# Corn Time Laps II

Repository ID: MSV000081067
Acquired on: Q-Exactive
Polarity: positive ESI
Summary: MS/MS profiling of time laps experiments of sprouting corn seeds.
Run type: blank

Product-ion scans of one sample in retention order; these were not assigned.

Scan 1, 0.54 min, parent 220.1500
{"peakList": [[80.026, 2211], [85.065, 278], [120.057, 7378], [123.117, 265], [164.084, 349], [220.147, 10000]]}

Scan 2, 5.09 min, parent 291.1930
{"peakList": [[87.044, 2251], [101.059, 2048], [113.017, 335], [172.097, 3916], [186.112, 2939], [249.185, 4077], [291.193, 10000]]}

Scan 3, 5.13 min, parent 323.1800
{"peakList": [[79.874, 692], [101.060, 1346], [128.954, 684], [149.023, 3082], [188.219, 762], [251.125, 1079], [277.177, 1180], [323.183, 10000]]}

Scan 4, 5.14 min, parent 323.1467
{"peakList": [[81.070, 571], [101.060, 616], [149.023, 1052], [214.174, 455], [277.178, 1798], [319.664, 515], [323.146, 10000]]}

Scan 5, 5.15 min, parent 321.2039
{"peakList": [[85.106, 378], [188.962, 429], [280.190, 3472], [304.252, 504], [312.959, 549], [321.204, 10000]]}

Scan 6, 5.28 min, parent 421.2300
{"peakList": [[80.940, 412], [80.948, 2411], [90.977, 3331], [141.088, 602], [146.982, 10000], [158.964, 1002], [203.044, 1022], [216.922, 1666], [221.055, 2371], [226.951, 1642], [261.044, 422], [290.707, 472], [321.143, 8460], [381.800, 504]]}

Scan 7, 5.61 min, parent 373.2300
{"peakList": [[90.977, 7310], [97.101, 268], [98.122, 258], [310.281, 1495], [327.227, 10000], [373.230, 2507]]}

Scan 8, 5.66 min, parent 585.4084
{"peakList": [[89.060, 762], [189.127, 806], [207.138, 551], [216.138, 2312], [234.149, 3000], [235.133, 1064], [244.133, 1460], [262.143, 2432], [280.154, 10000], [298.164, 1080], [322.166, 566], [336.217, 1166], [354.228, 2479], [421.257, 694]]}

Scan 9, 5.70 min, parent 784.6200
{"peakList": [[79.054, 254], [81.070, 269], [86.097, 495], [95.086, 269], [121.101, 488], [133.101, 258], [184.073, 4983], [245.227, 515], [250.252, 493], [262.253, 10000], [280.263, 820], [574.557, 520], [586.556, 2191], [604.567, 828]]}

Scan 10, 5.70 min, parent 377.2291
{"peakList": [[100.076, 1236], [156.138, 10000]]}

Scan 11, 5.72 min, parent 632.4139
{"peakList": [[122.883, 260], [260.014, 264], [348.145, 319], [460.266, 1466], [513.250, 308], [519.693, 257], [520.286, 339], [572.392, 1676], [619.007, 237], [632.414, 10000]]}

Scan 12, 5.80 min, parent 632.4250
{"peakList": [[180.062, 429], [193.086, 1603], [211.096, 10000], [235.920, 429], [244.133, 555], [253.105, 514], [271.117, 2188], [290.138, 636], [293.170, 1526], [460.265, 750], [489.664, 481], [529.554, 490], [548.223, 602], [572.394, 685]]}
